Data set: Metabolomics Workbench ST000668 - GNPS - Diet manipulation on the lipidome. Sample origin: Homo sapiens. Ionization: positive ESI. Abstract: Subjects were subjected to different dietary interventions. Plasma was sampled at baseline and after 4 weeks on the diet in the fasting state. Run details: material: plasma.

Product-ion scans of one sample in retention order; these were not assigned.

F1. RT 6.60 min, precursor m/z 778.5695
{"peaks": [[184.0726,2864],[746.5668,10000],[758.5658,396],[778.5691,1190]]}

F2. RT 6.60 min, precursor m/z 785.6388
{"peaks": [[124.9993,503],[184.0721,10000],[184.9595,460],[185.0747,3226],[746.5644,473],[783.0693,1648]]}

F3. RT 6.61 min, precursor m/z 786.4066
{"peaks": [[184.0724,10000],[185.0754,2891],[186.0770,926],[784.0654,571]]}

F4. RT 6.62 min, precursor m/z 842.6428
{"peaks": [[184.0727,4119],[185.0757,448],[784.5819,6938],[809.5859,10000],[842.6322,1619]]}

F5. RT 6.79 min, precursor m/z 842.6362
{"peaks": [[184.0726,2451],[385.2726,463],[774.5883,10000],[784.5834,8076]]}

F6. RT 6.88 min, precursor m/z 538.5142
{"peaks": [[236.2360,1026],[252.2680,1077],[254.2493,341],[264.2673,8916],[282.2748,1139],[283.0485,360],[301.0579,681],[490.4930,1106],[502.4955,640],[502.5202,480],[520.5082,10000],[538.5119,1655]]}

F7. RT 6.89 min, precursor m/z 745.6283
{"peaks": [[184.0733,10000],[185.0757,769]]}

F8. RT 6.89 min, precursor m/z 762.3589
{"peaks": [[184.0731,10000],[185.0760,3173],[186.0775,1299],[744.5862,493],[745.5916,3290],[760.1502,617]]}

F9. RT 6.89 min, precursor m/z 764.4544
{"peaks": [[184.0731,6855],[185.0761,2065],[186.0771,983],[579.5316,318],[761.5898,381],[762.5895,10000]]}

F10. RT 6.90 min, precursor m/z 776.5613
{"peaks": [[184.0730,1836],[387.2888,736],[390.2749,317],[635.5374,598],[762.5888,331],[770.6008,10000],[776.5577,2737]]}

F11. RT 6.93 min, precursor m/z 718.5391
{"peaks": [[184.0725,1085],[577.5178,10000],[718.5435,8281]]}

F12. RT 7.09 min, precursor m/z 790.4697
{"peaks": [[184.0727,10000],[185.0756,4218],[186.0770,3847],[187.0800,760],[788.0743,538],[788.6052,662]]}

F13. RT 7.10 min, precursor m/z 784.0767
{"peaks": [[184.0731,10000],[185.0759,375]]}

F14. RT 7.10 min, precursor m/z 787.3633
{"peaks": [[124.9997,607],[184.0724,10000],[184.9598,481],[185.0749,2557],[784.5816,420],[785.0816,1624]]}

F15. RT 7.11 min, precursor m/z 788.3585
{"peaks": [[184.0729,10000],[185.0759,3167],[186.0775,1096],[786.0809,650]]}

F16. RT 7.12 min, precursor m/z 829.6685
{"peaks": [[184.0732,4893],[185.0761,1327],[186.0773,499],[787.6013,400],[788.6060,10000],[829.6753,1285]]}

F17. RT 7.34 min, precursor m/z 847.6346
{"peaks": [[184.0729,1879],[760.5823,322],[770.6015,307],[800.6152,10000],[847.6384,4390]]}

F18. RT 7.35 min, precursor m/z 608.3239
{"peaks": [[143.0161,2288],[147.1159,126],[161.0272,437],[214.1647,180],[223.0502,157],[224.0561,208],[273.2087,184],[279.1150,352],[280.1174,707],[281.1171,449],[282.1205,182],[298.1252,131],[311.2579,282],[313.2730,399],[329.2137,1407],[335.1815,129],[336.1814,446],[337.1783,588],[337.2766,273],[338.1858,269],[339.2823,162],[347.2250,290],[515.4131,3525],[532.4355,625],[552.2618,399],[573.4915,833],[591.5138,199],[608.3195,10000]]}

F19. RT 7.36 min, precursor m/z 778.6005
{"peaks": [[184.0734,10000],[361.2721,301],[387.2886,901],[392.2917,421],[637.5528,1082],[741.6266,338],[759.5720,369],[759.6348,6938]]}

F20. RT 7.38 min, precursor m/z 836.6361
{"peaks": [[184.0737,10000],[820.6193,977],[824.6204,5412],[833.9379,441]]}

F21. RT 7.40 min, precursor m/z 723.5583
{"peaks": [[534.4556,555],[579.5327,9360],[580.5345,2366],[581.5396,2158],[582.5423,10000],[723.5614,9302]]}

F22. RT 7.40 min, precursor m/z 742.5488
{"peaks": [[164.0074,352],[184.0727,1859],[579.5318,3560],[580.5356,1830],[581.5376,1447],[582.5425,7549],[601.5134,510],[699.4916,434],[723.5629,5439],[742.5585,10000]]}

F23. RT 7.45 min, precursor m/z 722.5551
{"peaks": [[223.0514,337],[279.1142,798],[579.5320,900],[580.5365,1418],[581.5408,10000],[605.3148,2296],[722.5620,7495]]}

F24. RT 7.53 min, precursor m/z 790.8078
{"peaks": [[184.0731,10000],[185.0758,2201],[186.0770,683],[763.6031,5911],[788.0905,419]]}

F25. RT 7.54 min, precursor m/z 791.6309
{"peaks": [[184.0726,1855],[185.0754,568],[186.0768,329],[791.6234,10000]]}

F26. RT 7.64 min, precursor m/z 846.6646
{"peaks": [[184.0724,1340],[748.5576,406],[788.6143,10000],[807.6300,1969],[846.6528,3750]]}

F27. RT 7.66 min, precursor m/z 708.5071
{"peaks": [[439.2012,654],[495.2640,3188],[551.3259,3582],[607.3887,4468],[663.4512,10000],[680.4769,541],[708.5088,3835]]}

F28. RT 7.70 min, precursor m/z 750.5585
{"peaks": [[88.1122,435],[184.0725,3918],[495.2619,1765],[551.3257,1486],[580.5364,1045],[605.5517,1493],[607.3893,1862],[663.4509,4724],[721.5032,7563],[721.5697,601],[746.6027,10000],[750.5526,3064]]}

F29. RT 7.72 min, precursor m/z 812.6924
{"peaks": [[184.0733,10000],[185.0757,622],[752.5273,348],[800.6669,394]]}

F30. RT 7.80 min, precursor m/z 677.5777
{"peaks": [[59.0624,6191],[149.0229,6665],[167.0320,2546],[191.0685,1735],[209.0797,1013],[279.1565,2146],[391.2843,8545],[436.3409,10000],[579.5320,2600],[617.1730,1160],[677.5799,5469]]}

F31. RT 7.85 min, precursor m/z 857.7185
{"peaks": [[184.0726,2998],[495.2667,491],[551.3256,881],[607.3882,1150],[663.4498,2264],[708.5087,3394],[799.6641,10000],[857.7121,2018]]}

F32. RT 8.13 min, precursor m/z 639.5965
{"peaks": [[339.2884,3447],[340.2921,3958],[604.5358,10000],[622.5458,554]]}

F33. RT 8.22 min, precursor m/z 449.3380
{"peaks": [[59.0617,7139],[149.0214,4421],[167.0322,1255],[191.0676,845],[209.0789,1159],[279.1551,961],[301.1407,803],[391.2827,3215],[413.2632,10000],[449.3378,1285]]}

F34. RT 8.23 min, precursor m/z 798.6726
{"peaks": [[184.0717,2524],[250.2502,508],[262.2513,3003],[264.2666,3657],[280.2612,486],[282.2772,629],[391.2824,1829],[413.2633,2549],[449.3328,580],[589.4596,353],[589.5268,5184],[598.5912,327],[600.6017,833],[610.5882,1149],[618.6153,2872],[628.6002,10000],[636.6299,421],[646.5321,503],[646.6087,3170],[780.6666,6541]]}

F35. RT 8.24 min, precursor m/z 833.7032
{"peaks": [[184.0717,3787],[262.2512,516],[264.2671,1617],[391.2838,780],[413.2634,691],[589.5282,1730],[600.6049,690],[610.5879,309],[618.6163,2625],[628.5995,4019],[636.6307,375],[646.6110,1025],[650.5829,342],[774.5723,548],[775.6316,305],[780.6676,5186],[798.6305,10000],[833.7046,8101]]}

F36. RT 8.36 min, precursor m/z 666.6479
{"peaks": [[236.2385,390],[250.2529,1185],[262.2530,4431],[264.2709,387],[280.2637,566],[419.3517,1792],[475.4128,2744],[548.4987,1914],[590.5870,1766],[598.5885,1114],[608.5964,481],[616.5995,10000],[631.5655,301],[634.4595,367],[634.6138,2346],[648.6277,497],[666.6423,2073]]}

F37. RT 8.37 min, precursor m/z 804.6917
{"peaks": [[184.0728,2367],[185.0762,729],[186.0778,461],[262.2528,192],[413.2670,384],[414.2699,407],[419.3508,188],[475.4138,296],[548.4985,231],[579.5330,2729],[590.5825,171],[598.5892,167],[616.5992,1254],[621.4810,174],[631.5613,107],[634.6099,292],[648.6253,216],[666.6366,629],[694.5373,467],[694.6702,255],[745.4730,165],[786.6804,85],[801.6829,83],[804.6913,10000]]}

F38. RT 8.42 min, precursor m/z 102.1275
{"peaks": [[57.0748,596],[58.0674,417],[60.0468,10000],[60.0841,5176],[102.1292,6133]]}

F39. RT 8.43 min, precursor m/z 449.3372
{"peaks": [[59.0624,10000],[413.2645,4863],[413.2939,444],[449.3328,1105]]}

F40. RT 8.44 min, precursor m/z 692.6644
{"peaks": [[59.0624,714],[252.2658,622],[264.2685,6289],[282.2798,1037],[313.2723,1930],[327.2884,406],[341.3052,1775],[413.2661,1997],[449.3347,409],[478.3866,465],[529.4623,687],[579.5319,6074],[612.6086,1120],[614.5731,931],[630.6155,10000],[648.6262,2710],[692.6640,1564]]}

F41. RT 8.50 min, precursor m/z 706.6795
{"peaks": [[59.0626,1473],[264.2680,139],[604.6002,601],[607.3908,140],[630.6155,291],[663.4501,474],[680.6633,4590],[706.6802,10000]]}

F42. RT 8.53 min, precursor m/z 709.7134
{"peaks": [[88.1124,450],[264.2650,897],[391.2811,370],[436.3426,622],[604.5991,4124],[619.5627,441],[636.6224,1299],[645.5400,5342],[645.5946,10000],[654.5629,529],[654.6335,3926],[709.7050,1470]]}

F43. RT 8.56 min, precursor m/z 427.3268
{"peaks": [[132.1392,3210],[149.0216,8931],[171.0376,1392],[173.0554,1400],[177.0063,4070],[177.0415,4805],[195.0169,6104],[195.0557,6504],[205.0862,4626],[219.0589,4978],[219.0855,1969],[219.0991,394],[237.0621,3159],[279.0893,10000],[279.1127,2000]]}

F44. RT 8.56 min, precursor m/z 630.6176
{"peaks": [[149.0240,5811],[173.0498,1614],[177.0120,467],[177.0427,3083],[191.0593,1091],[195.0168,3882],[195.0535,3062],[195.0689,1224],[205.0891,1506],[209.0801,760],[219.0545,5376],[219.0929,778],[237.0651,3374],[262.2495,1278],[262.2560,1136],[264.2711,3379],[271.0275,1154],[279.0949,8306],[630.6229,10000]]}

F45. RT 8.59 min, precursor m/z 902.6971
{"peaks": [[184.0724,2028],[654.6111,1237],[778.6030,2854],[815.6920,1836],[837.6791,9336],[841.7106,2529],[902.6960,10000]]}

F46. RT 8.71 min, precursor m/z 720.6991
{"peaks": [[59.0625,977],[184.0731,895],[313.1435,150],[369.3514,290],[579.5336,3169],[619.6202,106],[644.6353,342],[720.6951,10000]]}

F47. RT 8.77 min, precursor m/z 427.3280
{"peaks": [[149.0229,10000],[167.0332,1130],[191.0701,529],[209.0802,367],[279.1586,852],[391.2834,2030]]}

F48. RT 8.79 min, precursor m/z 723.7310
{"peaks": [[88.1129,697],[250.2523,462],[264.2682,2142],[282.2788,424],[369.3510,696],[370.3560,729],[600.6049,921],[618.6169,10000],[633.5842,357],[636.6262,2225],[650.6454,1720],[668.6515,4292],[723.7253,1764]]}

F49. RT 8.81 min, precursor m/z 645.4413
{"peaks": [[149.0223,908],[163.1101,631],[165.0905,695],[177.0403,951],[195.0180,1006],[195.0503,480],[205.1227,413],[219.0527,701],[219.0621,1075],[219.0918,770],[237.0670,729],[237.0990,349],[279.0927,1272],[301.1357,714],[369.3773,633],[413.2658,10000],[413.2926,777],[429.2332,341],[429.3714,1475],[645.4395,5601]]}

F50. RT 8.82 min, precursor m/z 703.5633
{"peaks": [[165.0900,199],[184.0741,685],[219.0557,357],[219.0897,229],[237.0626,308],[262.2524,2185],[264.2673,986],[278.2837,746],[279.0948,540],[280.2653,353],[290.2823,223],[335.2196,746],[413.2672,4988],[429.2337,257],[429.3727,934],[626.6243,845],[644.6307,5698],[645.4411,4814],[645.4988,193],[645.5496,403],[645.6138,270],[645.6385,263],[645.6592,263],[662.3463,319],[662.5417,1196],[662.6427,1881],[703.5631,10000]]}

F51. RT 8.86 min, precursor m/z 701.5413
{"peaks": [[264.2681,2764],[266.2855,311],[278.2832,1553],[333.2041,432],[439.3773,534],[602.6229,379],[614.6160,696],[620.6335,978],[632.6329,10000],[650.6416,2705],[656.5775,456],[656.6523,1271],[701.5468,2585]]}
